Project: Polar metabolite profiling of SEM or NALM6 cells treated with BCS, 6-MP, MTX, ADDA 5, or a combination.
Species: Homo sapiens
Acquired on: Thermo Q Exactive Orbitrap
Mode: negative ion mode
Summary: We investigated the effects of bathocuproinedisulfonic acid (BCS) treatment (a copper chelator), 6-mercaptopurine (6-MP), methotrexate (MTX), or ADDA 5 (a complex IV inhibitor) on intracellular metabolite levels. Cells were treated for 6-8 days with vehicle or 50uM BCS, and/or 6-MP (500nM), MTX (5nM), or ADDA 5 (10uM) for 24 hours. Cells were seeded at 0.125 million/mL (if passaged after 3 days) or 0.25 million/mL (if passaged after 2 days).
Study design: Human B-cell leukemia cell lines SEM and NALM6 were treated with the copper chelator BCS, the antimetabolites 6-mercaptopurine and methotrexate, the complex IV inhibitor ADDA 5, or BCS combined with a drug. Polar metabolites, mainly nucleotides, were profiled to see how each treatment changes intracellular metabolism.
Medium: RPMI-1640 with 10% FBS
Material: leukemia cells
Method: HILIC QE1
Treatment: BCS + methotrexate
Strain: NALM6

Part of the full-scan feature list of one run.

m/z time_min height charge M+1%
255.233 13.15 7.1e5 1 20
229.977 13.15 6.4e5 - -
293.176 13.15 5.4e5 1 18
297.883 13.15 4.9e5 - -
342.045 13.15 4.9e5 - -
309.019 13.15 4.7e5 - -
169.014 13.15 4.6e5 - -
176.028 13.15 4.5e5 - -
216.052 13.15 4.5e5 - -
426.938 13.15 4.4e5 1 18
276.988 13.15 4.3e5 - -
302.052 13.23 5.1e6 1 14
169.992 13.23 4.3e6 1 6
335.017 13.23 2.6e6 1 12
382.966 13.23 2.3e6 1 16
138.986 13.23 2.1e6 1 6
790.939 13.23 1.9e6 1 34
276.988 13.23 1.9e6 - -
364.991 13.23 1.8e6 1 19
123.999 13.23 1.6e6 1 5
240.052 13.23 1.3e6 1 10
260.993 13.23 1.2e6 1 10
152.989 13.23 1.0e6 1 18
185.987 13.23 9.6e5 - -
410.961 13.23 9.5e5 1 16
229.987 13.23 9.2e5 1 6
229.977 13.23 8.6e5 1 9
426.938 13.23 8.2e5 1 13
165.041 13.23 8.1e5 - -
335.063 13.23 7.2e5 - -
154.948 13.23 7.2e5 - -
593.978 13.23 6.9e5 1 26
295.886 13.23 6.3e5 1 10
123.009 13.23 6.0e5 - -
342.045 13.23 5.5e5 1 9
245.972 13.23 5.2e5 - -
277.997 13.23 5.1e5 1 10
255.233 13.23 4.8e5 1 20
293.176 13.23 4.8e5 1 23
304.996 13.23 4.6e5 - -
321.985 13.23 4.5e5 - -
273.062 13.23 4.4e5 - -
416.948 13.23 4.2e5 1 26
128.035 13.26 4.2e6 - -
105.019 13.26 1.9e6 - -
110.991 13.26 4.9e5 - -
174.017 13.26 4.6e5 - -
350.976 13.28 4.8e5 1 13
289.021 13.37 2.1e6 1 11
115.004 13.37 1.4e6 - -
138.020 13.37 1.4e6 - -
73.017 13.37 1.3e6 - -
103.004 13.37 8.5e5 - -
117.020 13.37 6.7e5 - -
94.981 13.39 4.1e6 - -
147.030 13.45 2.9e6 1 6
129.020 13.45 2.4e6 1 5
105.019 13.45 1.8e6 - -
88.988 13.45 1.8e6 - -
145.014 13.45 1.7e6 1 6
111.009 13.45 1.1e6 - -
88.004 13.45 1.0e6 - -
99.009 13.45 1.0e6 - -
101.025 13.45 9.4e5 - -
75.009 13.45 8.4e5 - -
89.025 13.45 8.2e5 - -
80.965 13.45 7.7e5 - -
191.020 13.45 7.3e5 - -
129.031 13.45 7.3e5 - -
117.020 13.45 6.8e5 - -
76.988 13.45 6.7e5 - -
87.009 13.45 6.3e5 - -
166.015 13.45 5.7e5 - -
229.977 13.45 4.6e5 - -
96.970 13.45 4.6e5 - -
175.025 13.56 4.0e6 1 7
306.986 13.56 2.8e6 1 13
138.020 13.56 1.9e6 - -
335.017 13.56 1.7e6 1 15
319.013 13.56 1.1e6 1 16
382.966 13.56 1.0e6 1 12
172.958 13.56 8.9e5 - -
347.026 13.56 8.4e5 1 12
185.987 13.56 8.0e5 - -
366.971 13.56 6.8e5 - -
154.948 13.56 5.2e5 - -
295.886 13.56 4.9e5 - -
229.977 13.56 4.7e5 - -
364.991 13.56 4.6e5 1 15
538.954 13.56 4.6e5 1 19
170.010 13.56 4.5e5 - -
255.233 13.56 4.4e5 - -
155.000 13.56 4.3e5 - -
73.017 13.61 7.6e5 - -
76.988 13.61 6.5e5 - -
94.981 13.67 5.1e6 - -
147.030 13.67 3.2e6 1 5
129.020 13.67 2.5e6 1 5
88.988 13.67 1.9e6 1 3
101.025 13.67 1.1e6 1 3
111.009 13.67 1.1e6 1 5
88.004 13.67 1.1e6 - -
75.009 13.67 9.6e5 - -
80.965 13.67 9.3e5 - -
89.025 13.67 9.1e5 - -
117.019 13.67 8.4e5 - -
129.031 13.67 8.0e5 - -
87.009 13.67 6.7e5 - -
191.020 13.67 6.2e5 - -
166.015 13.67 6.1e5 - -
214.000 13.70 5.8e5 - -
306.986 13.72 1.7e6 - -
335.017 13.72 1.0e6 1 14
319.013 13.72 8.1e5 - -
335.009 13.72 7.9e5 1 10
382.966 13.72 5.2e5 - -
94.981 13.81 4.1e6 - -
251.016 13.81 4.3e5 - -
306.986 13.83 2.3e6 1 13
131.083 13.83 1.5e6 - -
335.017 13.83 1.5e6 - -
319.013 13.83 7.3e5 - -
382.966 13.83 6.5e5 - -
335.008 13.83 5.6e5 1 13
229.977 13.83 5.2e5 1 7
257.982 13.83 5.1e5 1 13
255.233 13.83 4.9e5 - -
364.991 13.83 4.6e5 - -
103.004 13.86 8.9e5 - -
306.986 13.89 2.1e6 1 11
335.017 13.89 1.4e6 1 13
319.013 13.89 4.8e5 - -
94.981 13.91 4.4e6 - -
173.105 13.91 4.1e6 1 6
101.025 13.91 8.5e5 - -
183.113 13.91 7.2e5 - -
251.016 13.91 5.7e5 1 6
111.009 13.94 9.2e5 - -
75.009 13.94 8.1e5 - -
128.035 13.97 5.3e6 - -
88.988 13.97 1.7e6 - -
335.017 14.02 1.1e6 - -
382.966 14.02 5.0e5 - -
147.030 14.08 2.9e6 - -
73.017 14.08 1.9e6 - -
115.004 14.08 1.7e6 1 4
136.041 14.08 1.1e6 - -
75.009 14.08 8.7e5 - -
76.988 14.08 7.8e5 - -
174.017 14.08 7.7e5 - -
150.017 14.08 4.3e5 - -
306.986 14.11 3.6e6 1 12
335.017 14.11 2.9e6 1 13
382.966 14.11 1.3e6 1 13
229.977 14.11 1.2e6 1 10
129.031 14.11 7.8e5 - -
257.982 14.11 7.4e5 1 14
154.947 14.11 6.9e5 - -
442.933 14.11 6.5e5 1 15
251.016 14.11 6.4e5 - -
155.000 14.11 5.6e5 - -
306.986 14.22 3.0e6 - -
170.010 14.22 2.3e6 - -
116.929 14.22 7.9e5 - -
257.982 14.22 6.1e5 - -
335.017 14.24 1.8e6 1 15
382.966 14.24 7.0e5 1 15
229.977 14.24 8.7e5 - -
251.016 14.24 4.9e5 - -
175.025 14.38 4.8e6 1 6
306.986 14.38 3.5e6 - -
170.010 14.38 3.5e6 1 7
335.017 14.38 3.3e6 1 13
138.020 14.38 2.9e6 - -
145.014 14.38 2.8e6 - -
169.992 14.38 2.4e6 - -
229.977 14.38 2.1e6 1 6
185.987 14.38 1.8e6 - -
127.004 14.38 1.7e6 - -
116.929 14.38 1.3e6 - -
106.996 14.38 1.3e6 - -
172.958 14.38 1.2e6 - -
382.966 14.38 1.2e6 1 17
136.041 14.38 1.1e6 1 8
123.999 14.38 1.0e6 - -
194.906 14.38 9.8e5 - -
251.016 14.38 9.8e5 1 8
191.020 14.38 8.9e5 - -
257.982 14.38 8.6e5 1 12
293.177 14.38 7.1e5 - -
165.041 14.38 6.3e5 - -
154.948 14.38 5.9e5 - -
76.970 14.38 5.8e5 - -
123.009 14.38 5.5e5 - -
155.000 14.38 5.0e5 - -
169.008 14.38 4.5e5 - -
88.004 14.43 1.1e6 - -
117.019 14.43 1.0e6 - -
89.025 14.43 1.0e6 - -
87.009 14.43 7.2e5 - -
